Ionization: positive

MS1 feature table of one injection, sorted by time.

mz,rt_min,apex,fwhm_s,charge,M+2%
722.721,17.10,4.3e1,4,-,-
693.689,17.10,3.9e1,3,-,-
789.512,17.10,3.9e1,4,-,-
129.992,17.10,3.5e1,3,-,-
684.637,17.10,3.5e1,9,-,-
546.506,17.10,3.5e1,4,-,-
585.510,17.10,3.4e1,5,-,-
539.542,17.10,3.3e1,9,-,-
571.497,17.10,2.6e1,3,-,-
505.450,17.10,1.7e1,7,-,-
517.460,17.10,1.3e1,5,-,-
565.552,17.11,5.1e1,23,-,-
670.628,17.11,4.5e1,8,-,-
401.297,17.11,4.1e1,9,-,-
522.496,17.11,3.8e1,9,-,-
441.303,17.11,3.2e1,5,-,-
528.552,17.11,2.2e1,4,-,-
542.569,17.11,2.2e1,3,-,-
355.285,17.11,2.0e1,4,-,-
502.427,17.11,1.3e1,4,-,-
699.635,17.12,3.9e1,5,-,-
511.504,17.12,2.6e1,5,-,-
507.471,17.12,2.4e1,4,-,-
304.977,17.12,1.5e1,4,-,-
411.351,17.12,1.3e1,4,-,-
577.545,17.12,4.8e1,8,-,-
548.518,17.12,4.8e1,7,-,-
560.516,17.12,4.8e1,13,-,-
445.330,17.12,3.4e1,3,-,-
597.622,17.12,3.3e1,3,-,-
773.738,17.12,2.0e1,4,-,-
581.579,17.13,5.4e1,15,-,-
644.611,17.13,5.3e1,7,-,-
549.506,17.13,4.8e1,6,-,-
700.668,17.13,4.2e1,5,-,-
547.490,17.13,3.7e1,8,-,-
734.700,17.13,3.4e1,3,-,-
738.715,17.13,2.6e1,8,-,-
424.370,17.13,1.9e1,5,-,-
758.740,17.13,1.8e1,6,-,-
591.567,17.14,5.4e1,10,-,-
657.613,17.14,5.4e1,10,-,-
601.539,17.14,4.7e1,6,-,-
401.289,17.14,4.3e1,7,-,-
561.506,17.14,3.9e1,4,-,-
520.484,17.14,3.2e1,12,-,-
750.759,17.14,2.6e1,6,-,-
569.491,17.14,1.7e1,5,-,-
170.100,17.14,1.0e1,5,-,-
706.707,17.15,4.1e1,8,-,-
583.612,17.15,2.9e1,18,-,-
625.547,17.15,2.8e1,8,-,-
473.356,17.15,2.5e1,10,-,-
518.463,17.15,2.4e1,3,-,-
629.577,17.16,5.0e1,7,-,-
675.646,17.16,4.0e1,5,-,-
555.575,17.16,3.3e1,13,-,-
556.578,17.16,2.7e1,4,-,-
273.171,17.16,2.4e1,13,-,-
577.389,17.16,1.7e1,8,-,-
553.547,17.17,5.1e1,13,-,-
575.536,17.17,4.5e1,6,-,-
686.652,17.17,4.5e1,7,-,-
706.522,17.17,3.7e1,4,-,-
625.638,17.17,2.7e1,3,-,-
546.499,17.17,2.6e1,3,-,-
517.453,17.17,2.2e1,2,-,-
736.548,17.17,5.1e1,6,-,-
642.582,17.17,4.3e1,4,-,-
572.513,17.17,4.1e1,6,-,-
523.494,17.17,3.3e1,2,-,-
793.592,17.17,2.8e1,4,-,-
484.389,17.17,1.9e1,5,-,-
665.660,17.18,5.3e1,7,-,-
522.507,17.18,4.3e1,9,-,-
519.463,17.18,2.7e1,6,-,-
371.278,17.18,2.6e1,7,-,-
102.090,17.18,2.6e1,4,-,-
261.142,17.18,2.1e1,4,-,-
722.520,17.19,3.4e1,4,-,-
539.538,17.19,3.1e1,7,-,-
217.107,17.19,3.1e1,14,-,-
731.506,17.19,2.9e1,6,-,-
396.336,17.19,1.4e1,6,-,-
513.416,17.19,1.3e1,3,-,-
718.700,17.20,4.2e1,6,-,-
549.518,17.20,4.1e1,4,-,-
728.680,17.20,3.9e1,4,1,-
732.736,17.20,3.0e1,5,-,-
703.693,17.20,2.9e1,2,-,-
707.497,17.20,2.5e1,11,-,-
653.582,17.20,2.4e1,2,-,-
341.266,17.20,1.7e1,6,-,-
617.587,17.21,5.1e1,6,-,-
573.519,17.21,4.1e1,6,-,-
543.468,17.21,2.1e1,6,-,-
757.722,17.21,1.6e1,2,-,-
419.321,17.22,5.0e1,16,-,-
357.268,17.22,4.6e1,9,-,-
441.309,17.22,4.2e1,10,-,-
413.264,17.22,3.6e1,4,-,-
613.553,17.22,3.5e1,7,-,-
503.434,17.22,1.5e1,3,-,-
716.683,17.23,4.6e1,4,-,-
692.698,17.23,4.6e1,4,-,-
561.516,17.23,3.9e1,9,-,-
522.496,17.23,3.7e1,4,-,-
546.504,17.23,3.3e1,5,-,-
421.337,17.23,3.0e1,12,-,-
526.434,17.23,3.0e1,4,-,-
506.462,17.23,2.2e1,4,-,-
484.386,17.23,2.1e1,8,-,-
525.522,17.23,2.0e1,3,-,-
702.680,17.23,5.2e1,4,-,-
656.602,17.23,4.8e1,17,-,-
661.634,17.23,4.8e1,5,-,-
586.541,17.23,3.9e1,7,-,-
655.594,17.23,3.6e1,10,-,-
599.529,17.23,3.4e1,5,-,-
584.619,17.23,3.1e1,14,-,-
598.632,17.23,2.9e1,3,-,-
731.697,17.23,2.9e1,3,-,-
112.090,17.23,2.3e1,17,-,-
685.214,17.23,2.3e1,6,-,-
511.500,17.23,2.3e1,5,-,-
710.674,17.24,4.7e1,7,-,-
642.598,17.24,4.2e1,3,-,-
673.644,17.24,3.9e1,5,-,-
569.582,17.24,3.7e1,7,-,-
730.694,17.24,3.7e1,4,-,-
585.514,17.24,3.2e1,3,-,-
313.238,17.24,3.0e1,10,-,-
508.480,17.24,2.9e1,6,-,-
265.974,17.24,2.7e1,10,-,-
528.421,17.24,2.4e1,6,-,-
355.286,17.24,2.1e1,3,-,-
393.308,17.24,2.0e1,8,-,-
136.026,17.24,1.5e1,10,-,-
524.517,17.25,4.6e1,9,-,-
399.324,17.25,4.2e1,4,-,-
698.652,17.25,3.7e1,4,-,-
496.473,17.25,3.5e1,9,-,-
501.404,17.25,2.1e1,4,-,-
530.464,17.25,2.1e1,6,-,-
514.536,17.25,2.0e1,2,-,-
541.562,17.25,1.8e1,3,-,-
327.258,17.25,1.6e1,8,-,-
726.681,17.26,3.9e1,7,-,-
643.602,17.26,3.9e1,3,-,-
570.591,17.26,3.7e1,11,-,-
686.208,17.26,1.6e1,4,-,-
801.560,17.27,4.2e1,6,1,-
641.579,17.27,3.8e1,7,-,-
738.723,17.27,2.9e1,4,-,-
129.993,17.27,2.4e1,10,-,-
452.404,17.27,2.0e1,5,-,-
743.523,17.28,4.1e1,4,-,-
748.738,17.28,3.6e1,3,-,-
103.959,17.28,2.8e1,15,-,-
523.509,17.28,2.8e1,6,-,-
575.415,17.28,2.0e1,3,-,-
102.094,17.28,2.0e1,5,-,-
331.211,17.28,1.6e1,4,-,-
614.550,17.28,5.2e1,6,-,-
670.619,17.28,5.1e1,8,-,-
577.553,17.28,5.0e1,9,-,-
684.640,17.28,4.6e1,5,-,-
560.519,17.28,4.3e1,7,-,-
487.369,17.28,4.2e1,3,-,-
557.476,17.28,3.0e1,11,-,-
494.474,17.28,2.3e1,4,-,-
758.739,17.28,2.1e1,3,-,-
380.340,17.28,1.6e1,5,-,-
645.622,17.29,4.6e1,6,-,-
413.279,17.29,4.3e1,4,-,-
572.513,17.29,4.1e1,4,-,-
697.651,17.29,3.9e1,12,-,-
756.707,17.29,2.6e1,3,-,-
558.514,17.29,2.4e1,2,-,-
528.429,17.29,2.3e1,5,-,-
265.969,17.29,2.2e1,9,-,-
341.274,17.29,2.0e1,4,-,-
105.959,17.29,1.0e1,4,-,-
686.635,17.30,5.1e1,8,-,-
523.502,17.30,3.2e1,6,-,-
760.702,17.30,2.2e1,4,-,-
522.499,17.31,5.1e1,8,-,-
526.545,17.31,4.3e1,9,1,47
673.623,17.31,4.3e1,4,-,-
670.626,17.31,4.2e1,10,-,-
559.499,17.31,3.9e1,13,-,-
533.485,17.31,2.7e1,10,-,-
112.087,17.31,1.9e1,4,-,-
739.708,17.31,1.8e1,6,-,-
661.634,17.32,4.6e1,3,-,-
531.468,17.32,3.5e1,5,-,-
625.540,17.32,2.9e1,5,-,-
440.379,17.32,2.0e1,4,-,-
105.956,17.32,1.7e1,3,-,-
536.515,17.33,5.4e1,6,-,-
534.504,17.33,5.2e1,8,-,-
770.602,17.33,4.8e1,3,-,-
654.599,17.33,4.1e1,3,-,-
535.496,17.33,3.8e1,11,-,-
712.679,17.33,3.3e1,9,-,-
716.703,17.33,3.2e1,3,-,-
611.520,17.33,2.8e1,8,-,-
465.415,17.33,1.7e1,7,-,-
628.577,17.34,5.4e1,33,-,-
720.718,17.34,4.7e1,3,-,-
586.533,17.34,4.3e1,4,-,-
537.519,17.34,4.2e1,15,-,-
699.638,17.34,3.6e1,7,-,-
401.291,17.34,3.2e1,5,-,-
742.513,17.34,2.9e1,6,-,-
544.501,17.34,1.8e1,3,-,-
677.667,17.34,4.8e1,5,-,-
574.532,17.34,4.2e1,5,-,-
406.338,17.34,3.2e1,20,1,-
492.453,17.34,2.1e1,4,-,-
557.587,17.34,1.5e1,6,-,-
182.193,17.35,5.3e1,9,-,-
556.573,17.35,3.8e1,5,-,-
621.443,17.35,2.6e1,6,-,-
740.687,17.35,2.5e1,3,-,-
686.647,17.36,5.0e1,5,-,-
385.295,17.36,4.6e1,10,-,-
520.483,17.36,3.8e1,6,-,-
701.672,17.36,3.4e1,5,-,-
571.498,17.36,3.3e1,5,-,-
584.508,17.36,3.2e1,6,-,-
717.701,17.36,3.2e1,5,-,-
226.959,17.36,2.7e1,5,-,-
393.310,17.36,2.2e1,6,-,-
129.988,17.36,1.8e1,6,-,-
355.278,17.36,1.7e1,4,-,-
103.957,17.36,1.6e1,5,-,-
548.514,17.37,5.3e1,10,-,-
687.645,17.37,4.7e1,11,-,-
563.529,17.37,4.1e1,3,-,-
700.673,17.37,4.0e1,4,-,-
421.341,17.37,2.8e1,6,-,-
719.553,17.37,2.8e1,5,-,-
261.137,17.37,1.9e1,9,-,-
727.706,17.37,1.8e1,5,-,-
479.430,17.37,1.7e1,11,-,-
546.505,17.38,4.3e1,14,-,-
539.541,17.38,4.0e1,6,-,-
683.627,17.38,4.0e1,8,-,-
273.170,17.38,2.5e1,9,-,-
124.091,17.38,1.4e1,10,-,-
698.654,17.39,4.5e1,10,-,-
685.638,17.39,3.9e1,9,-,-
625.656,17.39,3.3e1,4,-,-
339.349,17.39,2.4e1,7,-,-
741.708,17.39,1.7e1,6,-,-
549.514,17.39,4.1e1,12,-,-
627.561,17.39,3.5e1,7,-,-
520.493,17.39,3.2e1,4,-,-
711.674,17.39,3.1e1,9,-,-
102.092,17.39,2.6e1,9,-,-
498.499,17.39,2.4e1,5,-,-
506.474,17.39,2.1e1,4,-,-
664.477,17.39,2.0e1,3,-,-
493.452,17.39,1.6e1,5,-,-
500.523,17.39,1.5e1,10,-,-
475.405,17.39,1.4e1,5,-,-
615.559,17.40,4.2e1,11,-,-
677.680,17.40,3.6e1,4,-,-
569.592,17.40,2.7e1,17,-,-
265.963,17.40,2.1e1,3,-,-
394.345,17.40,1.9e1,4,-,-
675.641,17.41,4.9e1,5,-,-
561.517,17.41,4.7e1,6,-,-
399.319,17.41,3.3e1,17,-,-
371.281,17.41,2.8e1,5,-,-
567.557,17.42,5.0e1,5,-,-
708.687,17.42,4.8e1,4,-,-
601.544,17.42,4.8e1,20,-,-
763.524,17.42,4.1e1,9,-,-
716.684,17.42,4.0e1,5,-,-
484.400,17.42,2.2e1,6,-,-
391.296,17.42,2.0e1,3,-,-
158.968,17.42,2.0e1,10,-,-
693.481,17.42,1.5e1,6,-,-
567.568,17.43,5.1e1,7,-,-
732.705,17.43,4.5e1,9,-,-
565.552,17.43,4.4e1,5,-,-
560.518,17.43,4.4e1,3,-,-
726.682,17.43,3.7e1,10,-,-
521.482,17.43,3.6e1,5,-,-
313.238,17.43,2.8e1,6,-,-
798.728,17.43,2.5e1,4,-,-
517.443,17.43,2.2e1,4,-,-
528.551,17.43,2.1e1,8,-,-
226.955,17.43,2.0e1,3,-,-
656.610,17.44,5.2e1,19,-,-
680.679,17.44,4.8e1,4,-,-
673.634,17.44,4.7e1,6,-,-
357.272,17.44,4.7e1,12,-,-
510.503,17.44,3.9e1,12,-,-
509.492,17.44,2.8e1,8,-,-
661.502,17.44,1.6e1,3,-,-
718.705,17.45,5.2e1,6,-,-
734.717,17.45,5.0e1,3,-,-
693.677,17.45,3.9e1,5,-,-
586.522,17.45,3.8e1,4,-,-
585.520,17.45,3.7e1,4,-,-
598.628,17.45,3.5e1,8,-,-
806.577,17.45,3.2e1,3,-,-
689.538,17.45,3.1e1,5,-,-
508.494,17.45,3.1e1,5,-,-
558.513,17.45,2.7e1,5,-,-
531.469,17.45,2.7e1,4,-,-
496.500,17.45,2.7e1,5,-,-
581.586,17.45,4.3e1,6,-,-
765.543,17.45,3.9e1,7,-,-
583.608,17.45,3.6e1,14,-,-
528.434,17.45,2.7e1,5,-,-
752.552,17.45,2.7e1,4,-,-
691.419,17.46,4.1e1,3,-,-
413.280,17.46,3.5e1,10,-,-
599.526,17.46,3.3e1,8,-,-
763.541,17.46,3.3e1,4,-,-
484.387,17.46,1.9e1,5,-,-
355.284,17.46,1.4e1,6,-,-
591.563,17.47,5.3e1,5,-,-
577.548,17.47,5.2e1,19,-,-
548.523,17.47,4.4e1,14,-,-
112.091,17.47,2.7e1,10,-,-
544.481,17.47,2.3e1,2,-,-
675.526,17.47,2.2e1,8,-,-
551.534,17.48,4.8e1,33,-,-
575.527,17.48,4.8e1,10,-,-
520.481,17.48,3.4e1,7,-,-
498.506,17.48,3.1e1,9,-,-
653.685,17.48,2.9e1,11,-,-
542.558,17.48,2.9e1,3,-,-
273.175,17.48,2.2e1,9,-,-
686.457,17.48,1.8e1,4,-,-
668.621,17.49,5.0e1,9,-,-
579.559,17.49,4.9e1,3,-,-
575.536,17.49,4.1e1,9,-,-
523.502,17.49,3.1e1,11,-,-
664.462,17.49,2.1e1,8,-,-
761.728,17.49,1.8e1,5,-,-
394.357,17.49,1.8e1,3,-,-
158.972,17.49,1.5e1,5,-,-
555.452,17.49,1.3e1,3,-,-
720.727,17.50,4.8e1,4,-,-
445.322,17.50,4.2e1,5,-,-
539.535,17.50,3.2e1,5,-,-
541.545,17.50,2.8e1,6,-,-
440.372,17.50,2.2e1,9,-,-
513.527,17.50,1.9e1,7,-,-
483.478,17.50,1.2e1,3,-,-
589.545,17.50,5.0e1,22,-,-
612.648,17.50,3.7e1,7,-,-
694.504,17.50,2.8e1,7,-,-
484.490,17.50,2.3e1,10,-,-
626.672,17.50,2.3e1,7,-,-
482.466,17.50,2.0e1,4,-,-
581.576,17.51,5.4e1,13,-,-
641.582,17.51,5.0e1,3,-,-
659.629,17.51,4.9e1,7,-,-
679.662,17.51,4.6e1,8,-,-
522.505,17.51,4.2e1,14,-,-
661.483,17.51,3.8e1,4,-,-
496.484,17.51,3.2e1,3,-,-
762.716,17.51,2.2e1,5,-,-
542.465,17.51,2.0e1,7,-,-
501.408,17.51,1.6e1,5,-,-
250.188,17.51,1.5e1,4,-,-
587.529,17.52,4.2e1,9,-,-
401.288,17.52,4.1e1,5,-,-
712.660,17.52,3.8e1,8,-,-
533.475,17.52,3.6e1,4,-,-
537.517,17.52,3.2e1,4,-,-
525.522,17.52,2.9e1,5,-,-
514.534,17.52,1.8e1,3,-,-
534.503,17.53,4.7e1,10,-,-
716.689,17.53,4.2e1,3,-,-
663.470,17.53,3.7e1,5,-,-
669.608,17.53,3.6e1,4,-,-
508.484,17.53,3.4e1,10,-,-
505.450,17.53,2.4e1,8,-,-
519.469,17.53,2.1e1,4,-,-
102.091,17.53,2.1e1,9,-,-
649.635,17.54,5.5e1,4,-,-
637.630,17.54,5.4e1,9,-,-
565.546,17.54,4.7e1,7,-,-
406.330,17.54,2.8e1,9,-,-
740.708,17.54,2.4e1,5,-,-
506.462,17.54,2.3e1,3,-,-
415.301,17.54,1.9e1,7,-,-
327.256,17.54,1.7e1,4,-,-
582.603,17.55,5.5e1,4,-,-
663.664,17.55,5.4e1,13,-,-
626.578,17.55,4.2e1,4,-,-
600.556,17.55,4.0e1,4,-,-
